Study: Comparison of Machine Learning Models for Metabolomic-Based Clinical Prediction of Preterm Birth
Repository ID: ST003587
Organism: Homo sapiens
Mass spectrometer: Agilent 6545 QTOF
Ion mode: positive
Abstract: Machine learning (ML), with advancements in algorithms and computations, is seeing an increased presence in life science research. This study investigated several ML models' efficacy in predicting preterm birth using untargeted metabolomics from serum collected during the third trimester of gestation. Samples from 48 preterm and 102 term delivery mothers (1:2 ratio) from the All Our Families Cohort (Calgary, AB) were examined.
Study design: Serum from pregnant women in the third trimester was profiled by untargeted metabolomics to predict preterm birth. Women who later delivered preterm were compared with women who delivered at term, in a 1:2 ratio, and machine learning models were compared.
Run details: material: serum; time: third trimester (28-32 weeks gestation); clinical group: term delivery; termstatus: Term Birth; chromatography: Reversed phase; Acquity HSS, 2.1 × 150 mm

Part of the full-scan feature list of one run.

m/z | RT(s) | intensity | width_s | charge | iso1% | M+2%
200.071 | 173 | 5.2e2 | 3 | - | - | -
194.118 | 173 | 4.7e2 | 36 | - | - | -
213.074 | 173 | 3.8e2 | 3 | - | - | -
123.092 | 174 | 1.2e3 | 24 | - | - | -
77.998 | 174 | 2.9e2 | 3 | - | - | -
91.007 | 174 | 4.2e2 | 24 | - | - | -
302.147 | 174 | 3.7e2 | 3 | - | - | -
98.984 | 174 | 2.7e2 | 2 | - | - | -
119.960 | 174 | 3.4e2 | 20 | - | - | -
132.004 | 175 | 1.1e3 | 216 | - | - | -
259.074 | 175 | 4.9e2 | 4 | - | - | -
139.963 | 175 | 3.3e2 | 6 | - | - | -
102.092 | 175 | 9.5e2 | 4 | - | - | -
199.094 | 175 | 5.0e2 | 9 | - | - | -
178.123 | 175 | 4.7e2 | 33 | - | - | -
97.008 | 175 | 5.4e2 | 125 | - | - | -
117.039 | 175 | 5.3e2 | 4 | - | - | -
279.074 | 176 | 6.5e2 | 4 | - | - | -
243.083 | 176 | 5.8e2 | 7 | - | - | -
219.053 | 176 | 5.1e2 | 5 | - | - | -
209.079 | 176 | 4.9e2 | 3 | - | - | -
164.069 | 177 | 7.7e2 | 4 | - | - | -
63.003 | 177 | 4.3e2 | 21 | - | - | -
155.069 | 177 | 3.5e2 | 4 | - | - | -
239.138 | 177 | 7.9e2 | 3 | - | - | -
116.070 | 177 | 7.3e2 | 4 | - | - | -
125.107 | 177 | 5.0e2 | 5 | - | - | -
181.048 | 177 | 3.7e2 | 4 | - | - | -
273.094 | 178 | 3.5e2 | 4 | - | - | -
212.128 | 178 | 3.3e2 | 2 | - | - | -
206.139 | 178 | 3.7e2 | 2 | - | - | -
242.100 | 178 | 3.4e2 | 3 | - | - | -
220.118 | 178 | 2.4e2 | 3 | - | - | -
213.073 | 179 | 4.5e2 | 8 | - | - | -
183.063 | 179 | 4.1e2 | 5 | - | - | -
197.078 | 179 | 4.0e2 | 4 | - | - | -
180.063 | 179 | 3.9e2 | 6 | - | - | -
437.311 | 179 | 3.2e2 | 3 | - | - | -
231.084 | 180 | 9.8e2 | 3 | - | - | -
211.094 | 180 | 8.6e2 | 4 | - | - | -
82.022 | 180 | 5.4e2 | 107 | - | - | -
305.120 | 180 | 4.9e2 | 7 | - | - | -
245.099 | 180 | 4.6e2 | 7 | - | - | -
88.952 | 180 | 3.4e2 | 3 | - | - | -
192.026 | 180 | 3.9e2 | 3 | - | - | -
139.963 | 180 | 2.9e2 | 3 | - | - | -
106.943 | 180 | 3.1e2 | 7 | - | - | -
289.125 | 180 | 2.5e2 | 3 | - | - | -
75.010 | 181 | 3.2e2 | 9 | - | - | -
173.079 | 182 | 3.6e2 | 3 | - | - | -
226.104 | 182 | 3.4e2 | 5 | - | - | -
192.063 | 183 | 3.9e2 | 3 | - | - | -
319.162 | 183 | 5.2e2 | 19 | - | - | -
156.037 | 183 | 4.4e2 | 3 | - | - | -
239.138 | 184 | 7.3e2 | 6 | - | - | -
167.067 | 184 | 6.1e2 | 4 | - | - | -
100.112 | 184 | 5.5e2 | 32 | - | - | -
265.024 | 184 | 4.8e2 | 3 | - | - | -
257.099 | 184 | 4.7e2 | 10 | - | - | -
243.083 | 184 | 3.7e2 | 3 | - | - | -
176.074 | 184 | 9.0e2 | 5 | - | - | -
268.115 | 184 | 8.3e2 | 4 | - | - | -
107.966 | 184 | 3.3e2 | 9 | - | - | -
138.513 | 184 | 3.0e2 | 2 | - | - | -
151.040 | 184 | 1.3e3 | 3 | - | - | -
229.068 | 184 | 1.2e3 | 3 | - | - | -
201.073 | 184 | 7.9e2 | 5 | - | - | -
185.079 | 184 | 5.2e2 | 6 | - | - | -
432.223 | 184 | 3.5e2 | 2 | - | - | -
88.952 | 184 | 2.9e2 | 4 | - | - | -
239.089 | 185 | 4.4e2 | 3 | - | - | -
119.019 | 185 | 5.5e2 | 4 | - | - | -
122.097 | 185 | 4.0e2 | 14 | - | - | -
214.917 | 185 | 3.9e2 | 32 | - | - | -
169.097 | 186 | 6.4e2 | 3 | - | - | -
235.080 | 186 | 2.6e2 | 1 | - | - | -
61.509 | 187 | 7.0e2 | 107 | - | - | -
115.036 | 188 | 3.1e2 | 3 | - | - | -
219.054 | 188 | 1.1e3 | 5 | - | - | -
224.090 | 189 | 4.6e2 | 7 | - | - | -
245.100 | 189 | 3.6e2 | 4 | - | - | -
107.542 | 189 | 5.2e2 | 5 | - | - | -
199.058 | 189 | 3.0e2 | 1 | - | - | -
195.110 | 190 | 3.1e2 | 2 | - | - | -
75.010 | 190 | 3.6e2 | 2 | - | - | -
227.139 | 191 | 7.8e2 | 5 | - | - | -
185.042 | 191 | 4.6e2 | 3 | - | - | -
98.984 | 191 | 2.7e2 | 2 | - | - | -
213.073 | 191 | 1.2e3 | 3 | - | - | -
134.118 | 191 | 2.5e2 | 2 | - | - | -
258.206 | 192 | 1.2e3 | 4 | - | - | -
185.128 | 192 | 8.9e2 | 3 | - | - | -
287.109 | 192 | 2.9e2 | 3 | - | - | -
97.969 | 192 | 4.1e2 | 4 | - | - | -
146.118 | 192 | 2.8e2 | 2 | - | - | -
261.125 | 193 | 5.8e2 | 17 | - | - | -
241.104 | 193 | 3.8e2 | 3 | - | - | -
129.958 | 193 | 3.6e2 | 16 | - | - | -
143.070 | 194 | 3.6e2 | 2 | - | - | -
220.934 | 194 | 2.4e2 | 3 | - | - | -
